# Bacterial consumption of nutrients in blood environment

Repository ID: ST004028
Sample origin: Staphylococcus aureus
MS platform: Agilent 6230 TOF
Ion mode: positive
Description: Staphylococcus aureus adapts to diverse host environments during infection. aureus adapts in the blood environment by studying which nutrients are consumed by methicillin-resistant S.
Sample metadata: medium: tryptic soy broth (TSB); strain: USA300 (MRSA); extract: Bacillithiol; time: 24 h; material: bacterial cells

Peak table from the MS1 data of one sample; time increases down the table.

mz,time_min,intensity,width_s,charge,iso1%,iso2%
158.967,4.87,1.1e4,68,-,-,-
536.292,4.87,1.0e4,32,-,-,-
384.353,4.87,6.7e3,23,-,-,-
208.093,4.87,6.2e3,7,-,-,-
418.050,4.88,9.7e3,81,-,-,-
407.339,4.88,9.7e3,65,-,-,-
340.256,4.88,8.2e3,13,-,-,-
425.195,4.88,7.6e3,20,-,-,-
393.299,4.88,6.6e3,31,-,-,-
187.095,4.88,6.2e3,11,-,-,-
80.049,4.90,4.4e4,137,-,-,-
284.337,4.90,1.1e4,14,-,-,-
360.985,4.92,2.8e4,80,-,-,-
110.058,4.92,2.6e4,113,-,-,-
111.044,4.92,1.8e4,113,-,-,-
207.066,4.92,1.6e4,51,-,-,-
429.170,4.92,1.2e4,84,-,-,-
132.053,4.92,7.6e3,87,-,-,-
141.088,4.93,2.9e4,117,-,-,-
532.292,4.93,6.7e3,10,-,-,-
190.050,4.95,4.5e4,66,-,-,-
372.252,4.95,1.3e4,13,-,-,-
358.243,4.95,1.3e4,9,-,-,-
520.344,4.95,9.2e3,135,-,-,-
250.184,4.95,8.3e3,66,-,-,-
316.231,4.95,7.4e3,59,-,-,-
359.241,4.95,6.7e3,21,-,-,-
202.221,4.97,5.0e4,14,1,13,-
302.312,4.97,2.5e4,14,1,22,-
416.052,4.97,1.4e4,81,-,-,-
200.241,4.97,1.2e4,15,-,-,-
400.013,4.97,7.8e3,69,-,-,-
408.193,4.97,7.4e3,55,-,-,-
372.131,4.97,7.0e3,58,-,-,-
431.174,4.97,6.2e3,34,-,-,-
358.987,4.98,4.3e4,81,-,-,-
173.033,4.98,3.4e4,68,-,-,-
149.021,4.98,2.6e4,66,-,-,-
214.258,4.98,2.2e4,12,-,-,-
230.253,4.98,1.8e4,17,-,-,-
344.232,4.98,1.0e4,28,-,-,-
399.205,4.98,9.9e3,63,-,-,-
419.045,4.98,7.7e3,81,-,-,-
685.439,4.98,7.0e3,133,-,-,-
588.557,4.98,6.4e3,61,-,-,-
319.246,4.98,6.2e3,39,-,-,-
596.274,5.00,2.4e4,15,1,34,-
574.292,5.00,1.8e4,15,1,39,-
314.240,5.00,1.4e4,15,-,-,-
598.378,5.00,1.1e4,18,1,44,-
178.130,5.00,9.8e3,89,-,-,-
148.124,5.00,8.8e3,30,-,-,-
472.115,5.00,7.9e3,80,-,-,-
280.145,5.00,5.9e3,42,-,-,-
206.090,5.02,2.0e4,6,-,-,-
393.216,5.02,1.5e4,33,-,-,-
726.467,5.02,7.0e3,115,-,-,-
458.382,5.03,7.1e3,47,-,-,-
132.004,5.05,4.1e4,67,-,-,-
288.296,5.05,2.3e4,20,1,21,-
247.104,5.05,1.3e4,5,-,-,-
144.173,5.05,1.0e4,182,-,-,-
184.097,5.05,9.0e3,14,-,-,-
958.350,5.05,7.7e3,227,-,-,-
256.305,5.05,7.3e3,4,-,-,-
522.320,5.05,6.5e3,131,-,-,-
150.129,5.07,4.0e4,235,1,18,-
537.400,5.07,2.8e4,63,1,40,-
371.125,5.07,2.4e4,95,-,-,-
103.130,5.07,2.0e4,104,-,-,-
228.142,5.07,1.8e4,53,-,-,-
518.256,5.07,9.5e3,68,-,-,-
242.256,5.07,8.0e3,15,-,-,-
408.323,5.07,6.9e3,59,-,-,-
436.218,5.07,6.6e3,6,-,-,-
322.198,5.08,8.3e3,28,-,-,-
430.169,5.10,1.2e4,53,-,-,-
309.141,5.10,8.3e3,10,-,-,-
325.232,5.10,7.1e3,14,-,-,-
451.214,5.10,6.0e3,90,-,-,-
257.119,5.12,1.2e4,8,-,-,-
326.155,5.12,8.2e3,8,-,-,-
310.201,5.12,6.5e3,5,-,-,-
397.219,5.12,6.4e3,17,-,-,-
184.208,5.12,6.3e3,11,-,-,-
104.107,5.13,1.9e4,75,-,-,-
283.150,5.13,7.8e3,40,-,-,-
130.093,5.13,6.5e3,37,-,-,-
320.248,5.13,6.1e3,13,-,-,-
232.086,5.15,4.7e4,9,-,-,-
210.116,5.15,1.6e4,45,-,-,-
325.096,5.15,1.1e4,5,-,-,-
225.148,5.15,8.7e3,8,-,-,-
203.158,5.15,7.3e3,12,-,-,-
425.199,5.15,6.3e3,13,-,-,-
184.094,5.17,8.4e3,5,-,-,-
211.113,5.17,8.2e3,9,-,-,-
260.174,5.17,6.4e3,15,-,-,-
327.206,5.17,6.0e3,28,-,-,-
198.124,5.18,1.5e4,114,-,-,-
191.144,5.18,8.2e3,8,-,-,-
192.175,5.20,1.2e4,28,-,-,-
83.055,5.20,1.2e4,54,-,-,-
178.127,5.20,8.8e3,7,-,-,-
199.133,5.20,6.4e3,24,-,-,-
406.336,5.22,2.8e4,72,-,-,-
142.092,5.22,1.4e4,63,-,-,-
418.265,5.22,8.7e3,22,-,-,-
389.143,5.22,7.5e3,60,-,-,-
401.211,5.22,7.4e3,11,-,-,-
318.246,5.22,7.4e3,36,-,-,-
548.361,5.23,4.4e4,8,2,55,-
381.257,5.23,1.7e4,4,-,-,-
569.316,5.23,1.0e4,16,-,-,-
403.211,5.23,7.0e3,78,-,-,-
107.048,5.23,6.9e3,88,-,-,-
559.523,5.25,4.5e4,62,1,39,9
435.207,5.25,2.3e4,155,1,31,-
1073.716,5.25,1.2e4,7,1,65,-
318.305,5.25,1.1e4,7,-,-,-
188.074,5.25,6.8e3,9,-,-,-
339.214,5.27,2.6e4,8,-,-,-
340.223,5.27,7.7e3,19,-,-,-
562.247,5.27,7.2e3,61,-,-,-
769.306,5.27,6.3e3,17,-,-,-
494.208,5.27,6.2e3,11,-,-,-
479.284,5.27,6.0e3,7,-,-,-
247.131,5.28,3.8e4,7,-,-,-
246.248,5.28,2.1e4,8,-,-,-
183.189,5.28,1.8e4,7,-,-,-
497.236,5.28,7.8e3,7,-,-,-
330.068,5.28,6.7e3,4,-,-,-
453.230,5.30,5.0e4,10,1,22,-
97.011,5.30,1.7e4,14,-,-,-
447.173,5.30,1.5e4,31,-,-,-
503.256,5.30,1.1e4,7,-,-,-
144.165,5.30,9.1e3,7,-,-,-
399.251,5.30,7.7e3,24,-,-,-
539.326,5.30,6.9e3,35,-,-,-
348.165,5.32,3.5e4,6,-,-,-
168.103,5.32,2.2e4,74,-,-,-
488.211,5.32,1.6e4,7,-,-,-
226.148,5.32,1.5e4,9,-,-,-
212.136,5.32,1.3e4,10,-,-,-
210.056,5.32,1.3e4,7,-,-,-
210.119,5.32,1.2e4,14,-,-,-
496.117,5.32,1.2e4,5,-,-,-
331.040,5.32,1.1e4,9,-,-,-
388.997,5.32,1.0e4,8,-,-,-
565.374,5.32,8.7e3,8,-,-,-
387.318,5.32,7.9e3,5,-,-,-
218.196,5.33,3.3e4,6,1,20,-
372.262,5.33,8.4e3,18,-,-,-
502.299,5.33,6.2e3,6,-,-,-
481.273,5.35,2.8e4,7,-,-,-
189.142,5.35,1.7e4,10,-,-,-
157.172,5.35,1.4e4,10,-,-,-
370.241,5.35,1.2e4,4,-,-,-
595.380,5.35,8.4e3,9,-,-,-
367.014,5.35,7.0e3,7,-,-,-
268.100,5.35,6.8e3,4,-,-,-
184.122,5.35,6.1e3,7,-,-,-
263.185,5.35,6.0e3,6,-,-,-
476.305,5.35,5.9e3,9,-,-,-
529.170,5.37,4.8e4,4,-,-,-
595.114,5.37,2.8e4,6,-,-,-
859.188,5.37,2.7e4,5,-,-,-
182.194,5.37,2.4e4,7,-,-,-
482.279,5.37,2.1e4,10,-,-,-
617.096,5.37,2.0e4,7,-,-,-
881.171,5.37,1.9e4,5,-,-,-
639.078,5.37,1.5e4,6,-,-,-
185.112,5.37,1.2e4,9,-,-,-
903.151,5.37,1.1e4,5,-,-,-
258.043,5.37,8.5e3,89,-,-,-
306.120,5.37,8.1e3,4,-,-,-
483.274,5.37,7.9e3,9,-,-,-
503.193,5.37,7.7e3,4,-,-,-
1045.571,5.37,6.3e3,4,-,-,-
493.023,5.38,2.7e4,8,-,-,-
264.247,5.38,8.2e3,5,-,-,-
451.310,5.38,7.7e3,27,-,-,-
360.238,5.38,6.9e3,11,-,-,-
240.129,5.40,5.3e4,6,-,-,-
219.117,5.40,3.8e4,6,-,-,-
261.132,5.40,3.6e4,7,1,22,-
464.076,5.40,2.8e4,5,-,-,-
442.094,5.40,2.5e4,5,-,-,-
195.119,5.40,2.3e4,18,-,-,-
486.057,5.40,2.0e4,5,-,-,-
478.295,5.40,1.8e4,5,1,47,-
165.058,5.40,1.2e4,5,-,-,-
792.605,5.40,1.1e4,6,-,-,-
295.293,5.40,9.6e3,4,-,-,-
508.039,5.40,9.4e3,4,-,-,-
57.070,5.40,9.3e3,12,-,-,-
496.309,5.40,9.2e3,5,-,-,-
260.264,5.40,9.1e3,7,-,-,-
160.098,5.40,8.1e3,31,-,-,-
665.431,5.40,7.0e3,23,-,-,-
245.191,5.40,6.9e3,7,-,-,-
239.230,5.40,6.7e3,5,-,-,-
679.443,5.40,6.7e3,10,-,-,-
211.114,5.42,2.5e4,6,-,-,-
359.268,5.42,2.3e4,7,-,-,-
226.221,5.42,2.2e4,6,-,-,-
218.109,5.42,2.0e4,8,-,-,-
397.227,5.42,9.0e3,59,-,-,-
235.973,5.42,8.2e3,4,-,-,-
252.197,5.42,8.0e3,5,-,-,-
344.240,5.42,7.2e3,5,-,-,-
235.148,5.42,6.6e3,16,-,-,-
436.223,5.42,6.4e3,5,-,-,-
302.123,5.42,6.1e3,12,-,-,-
362.262,5.43,1.6e4,5,-,-,-
624.344,5.43,1.0e4,79,-,-,-
296.150,5.43,8.0e3,7,-,-,-
236.142,5.43,7.6e3,8,-,-,-
520.341,5.43,6.4e3,20,-,-,-
924.016,5.43,6.0e3,104,-,-,-
218.215,5.45,2.3e4,5,-,-,-
709.016,5.45,1.8e4,7,-,-,-
334.247,5.45,1.7e4,6,-,-,-
349.143,5.45,1.6e4,7,-,-,-
204.177,5.45,1.5e4,5,-,-,-
184.173,5.45,1.1e4,13,-,-,-
842.052,5.45,9.9e3,5,-,-,-
730.998,5.45,7.1e3,5,-,-,-
774.537,5.45,6.8e3,11,-,-,-
546.406,5.45,6.3e3,7,-,-,-
178.147,5.47,5.0e4,8,-,-,-
480.238,5.47,3.9e4,9,-,-,-
590.404,5.47,3.4e4,6,1,43,-
794.551,5.47,3.4e4,6,1,58,-
532.017,5.47,3.4e4,7,-,-,-
492.270,5.47,2.9e4,7,1,35,-
219.041,5.47,2.7e4,10,-,-,-
231.175,5.47,2.6e4,7,-,-,-
553.999,5.47,2.6e4,7,-,-,-
170.157,5.47,2.6e4,11,-,-,-
598.328,5.47,2.4e4,7,1,38,-
498.251,5.47,2.3e4,9,1,31,-
370.221,5.47,2.3e4,9,1,27,-
646.510,5.47,2.0e4,6,1,40,-
665.054,5.47,2.0e4,7,-,-,-
537.541,5.47,1.8e4,10,1,42,-
327.215,5.47,1.8e4,9,-,-,-
236.056,5.47,1.7e4,10,-,-,-
206.142,5.47,1.6e4,6,-,-,-
214.159,5.47,1.6e4,5,-,-,-
220.159,5.47,1.4e4,8,-,-,-
515.447,5.47,1.3e4,4,-,-,-
742.562,5.47,1.2e4,5,-,-,-
322.191,5.47,1.2e4,29,-,-,-
544.317,5.47,1.0e4,6,-,-,-
620.305,5.47,1.0e4,4,-,-,-
831.063,5.47,9.6e3,4,-,-,-
753.553,5.47,9.4e3,4,-,-,-
384.353,5.47,9.0e3,8,-,-,-
745.345,5.47,8.9e3,12,-,-,-
232.180,5.47,8.6e3,6,-,-,-
835.573,5.47,8.3e3,7,-,-,-
171.112,5.47,7.9e3,5,-,-,-
670.351,5.47,7.3e3,4,-,-,-
668.633,5.47,7.0e3,5,-,-,-
341.229,5.48,2.1e4,9,-,-,-
565.567,5.48,1.3e4,6,-,-,-
365.179,5.48,1.3e4,5,-,-,-
576.555,5.48,1.3e4,4,-,-,-
654.064,5.48,1.1e4,4,-,-,-
521.266,5.48,8.8e3,10,-,-,-
311.054,5.48,8.0e3,7,-,-,-
488.055,5.48,7.9e3,4,-,-,-
687.035,5.48,7.9e3,4,-,-,-
127.122,5.48,6.2e3,6,-,-,-
208.106,5.50,5.3e4,7,-,-,-
116.036,5.50,4.1e4,7,-,-,-
156.029,5.50,4.0e4,5,-,-,-
471.112,5.50,4.0e4,13,1,23,58
104.054,5.50,2.1e4,6,-,-,-
131.963,5.50,1.7e4,5,-,-,-
133.033,5.50,1.7e4,6,-,-,-
316.125,5.50,1.6e4,7,-,-,-
204.093,5.50,1.4e4,6,-,-,-
870.573,5.50,1.3e4,8,1,48,-
372.155,5.50,1.2e4,4,-,-,-
199.090,5.50,9.7e3,4,-,-,-
402.220,5.50,9.4e3,5,-,-,-
197.058,5.50,9.1e3,5,-,-,-
299.237,5.50,8.5e3,4,-,-,-
456.077,5.50,8.3e3,12,-,-,-
156.076,5.50,8.0e3,4,-,-,-
400.014,5.50,7.4e3,6,-,-,-
363.218,5.50,7.3e3,5,-,-,-
358.987,5.52,4.6e4,12,1,16,60
244.232,5.52,2.3e4,12,-,-,-
303.089,5.52,2.2e4,4,-,-,-
332.139,5.52,1.8e4,5,-,-,-
296.143,5.52,1.2e4,6,-,-,-
244.140,5.52,9.1e3,5,-,-,-
70.029,5.52,8.7e3,6,-,-,-
419.045,5.52,8.4e3,11,-,-,-
61.051,5.52,6.2e3,5,-,-,-
194.121,5.53,3.9e4,27,-,-,-
524.052,5.53,2.3e4,5,-,-,-
546.033,5.53,1.5e4,4,-,-,-
393.218,5.53,1.1e4,7,-,-,-
422.237,5.53,1.0e4,37,-,-,-
299.133,5.53,9.0e3,8,-,-,-
143.109,5.53,7.8e3,8,-,-,-
242.129,5.53,7.8e3,16,-,-,-
275.136,5.53,7.0e3,11,-,-,-
61.027,5.53,6.4e3,5,-,-,-
347.051,5.55,3.8e4,6,-,-,-
144.176,5.55,3.2e4,8,-,-,-
369.033,5.55,2.7e4,6,-,-,-
209.102,5.55,1.9e4,7,-,-,-
234.107,5.55,8.2e3,6,-,-,-
394.243,5.55,8.2e3,16,-,-,-
560.526,5.55,6.9e3,5,-,-,-
87.055,5.55,6.4e3,23,-,-,-
196.103,5.57,3.2e4,6,-,-,-
538.067,5.57,2.3e4,4,-,-,-
560.048,5.57,1.5e4,4,-,-,-
69.069,5.57,1.2e4,7,-,-,-
400.300,5.57,1.1e4,8,-,-,-
116.118,5.57,9.3e3,15,-,-,-
355.232,5.57,8.0e3,19,-,-,-
328.203,5.57,7.8e3,8,-,-,-
494.215,5.57,7.5e3,10,-,-,-
149.021,5.57,6.9e3,5,-,-,-
286.167,5.57,6.1e3,4,-,-,-
342.246,5.57,6.0e3,5,-,-,-
230.112,5.58,4.1e4,7,-,-,-
231.120,5.58,3.4e4,7,-,-,-
270.167,5.58,1.9e4,5,-,-,-
258.175,5.58,1.7e4,6,-,-,-
215.119,5.58,1.4e4,7,-,-,-
424.165,5.58,1.1e4,13,-,-,-
379.194,5.58,9.2e3,9,-,-,-
237.133,5.58,7.5e3,6,-,-,-
214.257,5.58,6.3e3,23,-,-,-
161.112,5.60,3.7e4,5,-,-,-
884.586,5.60,1.6e4,18,-,-,-
236.216,5.60,1.3e4,5,-,-,-
504.288,5.60,1.2e4,5,-,-,-
172.121,5.60,1.0e4,20,-,-,-
125.105,5.60,9.1e3,7,-,-,-
246.211,5.60,8.5e3,4,-,-,-
497.217,5.60,8.2e3,15,-,-,-
374.260,5.60,7.6e3,7,-,-,-
218.159,5.60,7.1e3,5,-,-,-
240.154,5.62,3.5e4,5,-,-,-
241.125,5.62,3.3e4,23,-,-,-
255.141,5.62,1.7e4,12,-,-,-
214.124,5.62,1.2e4,7,-,-,-
217.156,5.62,1.1e4,8,-,-,-
288.179,5.62,8.7e3,9,-,-,-
339.086,5.63,3.3e4,13,1,12,-
85.076,5.63,3.0e4,8,-,-,-
296.130,5.63,2.8e4,4,-,-,-
112.050,5.63,2.5e4,7,-,-,-
56.050,5.63,2.2e4,12,-,-,-
541.093,5.63,1.6e4,10,2,41,-
230.216,5.63,1.6e4,6,-,-,-
210.226,5.63,1.3e4,7,-,-,-
810.511,5.63,9.5e3,7,1,50,-
614.290,5.63,8.6e3,10,-,-,-
171.054,5.63,8.3e3,5,-,-,-
805.632,5.63,7.4e3,6,2,61,-
603.628,5.63,6.1e3,5,-,-,-
202.184,5.65,2.5e4,7,-,-,-
530.101,5.65,2.5e4,9,1,15,-
186.020,5.65,2.0e4,11,-,-,-
228.099,5.65,1.8e4,7,-,-,-
721.115,5.65,1.8e4,9,-,-,-
614.618,5.65,1.6e4,10,2,53,-
496.197,5.65,1.3e4,11,-,-,-
507.238,5.65,7.9e3,5,-,-,-
514.214,5.65,7.2e3,8,-,-,-
625.609,5.66,2.2e4,11,2,41,-
347.211,5.66,1.8e4,6,-,-,-
250.073,5.66,1.8e4,15,-,-,-
336.161,5.66,1.6e4,4,-,-,-
226.091,5.66,1.5e4,11,-,-,-
743.097,5.66,1.4e4,12,1,27,-
710.125,5.66,1.2e4,9,2,53,-
606.360,5.66,9.4e3,11,-,-,-
816.622,5.66,8.6e3,9,2,55,-
574.064,5.68,5.1e4,14,1,19,-
233.057,5.68,2.6e4,23,-,-,-
209.098,5.68,2.5e4,10,-,-,-
321.130,5.68,2.0e4,7,-,-,-
636.599,5.68,1.5e4,12,2,45,-
86.036,5.68,1.2e4,7,-,-,-
408.151,5.68,1.2e4,6,-,-,-
732.107,5.68,1.2e4,10,2,52,-
427.206,5.68,1.1e4,8,-,-,-
647.590,5.68,9.8e3,10,-,-,-
885.589,5.68,8.9e3,17,-,-,-
